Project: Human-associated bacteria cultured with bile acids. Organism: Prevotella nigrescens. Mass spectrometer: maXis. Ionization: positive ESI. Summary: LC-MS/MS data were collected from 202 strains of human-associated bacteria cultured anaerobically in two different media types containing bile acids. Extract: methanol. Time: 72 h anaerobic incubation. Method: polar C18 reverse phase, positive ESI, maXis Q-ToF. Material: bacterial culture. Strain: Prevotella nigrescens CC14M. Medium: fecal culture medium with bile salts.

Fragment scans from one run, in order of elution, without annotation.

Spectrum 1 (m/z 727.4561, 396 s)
127.1501   7; 184.0736   100; 185.0027   7; 264.2719   12; 320.8584   9; 542.4897   18; 543.4880   16; 666.4833   7
725.5479   10; 727.4578   52

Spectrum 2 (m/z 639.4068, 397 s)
97.1050   6; 158.9628   11; 200.9517   9; 242.9407   6; 254.2449   6; 378.9030   6; 459.8568   6; 551.2772   6
621.4956   8; 639.4058   100

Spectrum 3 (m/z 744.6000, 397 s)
184.0741   99; 200.9518   23; 226.9519   21; 247.2410   22; 264.2691   100; 336.9315   26; 546.5216   53; 564.5364   21
565.5473   20; 727.5974   23

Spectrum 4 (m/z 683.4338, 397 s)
226.9522   12; 264.2793   19; 326.3079   20; 521.5134   10; 538.5138   26; 539.5229   25; 640.0228   14; 680.4517   13
680.5878   12; 683.4410   100

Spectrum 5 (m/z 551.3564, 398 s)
162.0845   8; 266.2875   7; 268.2253   8; 284.2940   8; 338.0819   8; 345.2354   27; 381.1967   8; 437.2816   10
523.3727   8; 551.3540   100

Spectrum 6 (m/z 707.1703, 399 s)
86.0957   3; 124.9997   2; 184.0737   100; 185.0726   6; 197.0581   2; 200.9530   4; 565.5409   5; 566.5482   4
566.5886   3; 707.1713   11

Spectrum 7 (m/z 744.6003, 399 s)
184.0738   77; 200.9521   26; 252.2694   20; 264.2691   100; 265.2731   14; 282.2779   21; 546.5235   22; 564.5380   9
603.5321   9; 605.5538   11

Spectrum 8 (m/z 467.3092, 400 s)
128.9540   12; 140.9660   16; 162.0980   18; 167.9971   17; 177.1608   14; 198.1261   14; 261.0608   12; 275.2296   12
300.0656   14; 467.3099   100

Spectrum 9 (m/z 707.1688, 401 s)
86.0959   5; 125.0008   6; 158.9669   5; 184.0745   100; 185.0780   8; 226.9542   9; 368.8887   4; 565.5167   10
566.5449   5; 707.1703   20

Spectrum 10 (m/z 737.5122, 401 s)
184.0743   100; 185.9913   13; 264.2739   8; 469.2781   25; 470.2798   10; 483.2982   12; 599.5034   9; 735.5110   16
735.5828   9; 737.5172   63

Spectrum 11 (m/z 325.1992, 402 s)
90.9765   12; 98.9607   9; 99.0820   9; 115.0751   8; 116.0744   10; 157.0371   10; 167.9932   11; 181.2003   11
238.1673   10; 325.1997   100

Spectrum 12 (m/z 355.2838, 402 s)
77.0048   11; 78.9838   10; 121.1030   7; 129.0725   9; 175.1074   5; 181.1223   6; 203.1011   6; 216.1925   6
247.1719   11; 355.2817   100

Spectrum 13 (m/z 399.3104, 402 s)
127.1147   7; 165.1696   8; 169.0131   7; 184.0200   7; 257.1586   7; 265.2695   6; 269.2101   8; 283.2604   8
329.2094   5; 399.3093   100

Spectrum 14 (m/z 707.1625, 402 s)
171.0047   4; 184.0740   100; 185.0773   18; 200.9510   9; 341.2711   5; 524.4841   6; 564.5328   8; 565.5235   15
566.5284   5; 707.1686   17

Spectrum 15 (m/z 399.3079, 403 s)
130.9736   5; 164.1170   8; 183.1198   8; 184.0728   7; 266.0172   6; 281.1397   10; 329.2507   10; 357.2809   7
396.2308   9; 399.3076   100

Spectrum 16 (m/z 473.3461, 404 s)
121.1016   6; 147.0807   5; 184.8911   4; 186.8859   5; 200.9496   23; 214.0624   5; 292.0274   5; 333.1949   4
443.4234   5; 473.3434   100

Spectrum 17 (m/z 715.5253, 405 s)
184.0742   100; 306.2742   29; 572.5016   39; 574.5150   72; 575.5150   26; 592.5296   27; 670.4828   26; 672.4941   67
673.4932   27; 715.5338   45

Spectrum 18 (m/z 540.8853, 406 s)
90.9764   22; 158.9614   17; 200.9544   100; 224.8835   13; 226.8749   17; 256.2610   22; 264.2665   37; 282.2784   9
284.2859   9; 502.3557   9

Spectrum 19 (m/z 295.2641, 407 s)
79.0682   7; 90.9769   94; 109.1052   9; 111.0474   8; 113.0620   8; 121.1035   9; 184.8898   9; 256.2703   7
293.2114   6; 295.2616   100

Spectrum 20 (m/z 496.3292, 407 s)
90.9781   57; 158.9647   93; 226.9542   89; 252.8769   10; 291.9100   10; 292.8141   7; 299.2491   8; 433.2107   9
456.9877   9; 496.3278   100

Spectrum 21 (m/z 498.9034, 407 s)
90.9770   100; 155.0773   11; 158.9656   84; 184.8919   15; 202.8954   11; 252.8771   9; 322.9750   9; 496.3260   29
497.3018   13; 497.3361   8

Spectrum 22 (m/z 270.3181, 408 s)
85.1046   5; 102.1280   6; 103.1312   3; 185.9757   3; 186.2213   28; 187.2290   4; 261.9482   3; 270.3167   100

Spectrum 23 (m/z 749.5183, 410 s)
184.0743   100; 186.0821   14; 226.9538   9; 264.2696   8; 265.2690   12; 422.2321   9; 483.2929   68; 484.2955   12
571.5297   11; 749.5148   15

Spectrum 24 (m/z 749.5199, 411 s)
184.0737   100; 185.0767   10; 185.9940   12; 200.9534   18; 483.2926   87; 484.2959   15; 570.5272   12; 605.5444   14
694.5056   14; 749.5115   32

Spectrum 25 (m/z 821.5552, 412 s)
184.0747   53; 226.9533   8; 483.2917   24; 564.5421   11; 570.5188   10; 688.6357   12; 749.5215   12; 750.5150   20
753.6051   19; 821.5522   100

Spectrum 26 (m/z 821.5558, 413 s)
184.0744   69; 200.9545   17; 226.9505   21; 483.2917   19; 550.5230   23; 564.5382   16; 694.5157   20; 749.5225   23
750.5159   41; 821.5648   100

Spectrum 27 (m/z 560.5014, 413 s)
99.0465   12; 130.0687   11; 137.1354   14; 158.9712   16; 225.0606   10; 259.0960   10; 340.3187   12; 347.1682   11
514.3942   11; 560.4984   100

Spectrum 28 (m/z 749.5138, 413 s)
125.0004   13; 184.0742   100; 204.0878   11; 483.2919   97; 484.3006   29; 570.5132   14; 571.5300   11; 605.5527   14
695.5318   12; 749.5231   41

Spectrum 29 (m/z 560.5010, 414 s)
158.9626   19; 217.9309   9; 218.9200   18; 244.8520   8; 256.0633   8; 270.2876   10; 526.4155   11; 546.2328   9
557.5973   12; 560.5020   100

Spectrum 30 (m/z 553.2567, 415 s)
80.9495   4; 90.9778   5; 264.2700   11; 265.2700   3; 282.2763   4; 419.1851   12; 420.1842   4; 550.6279   33
551.6362   11; 553.2573   100
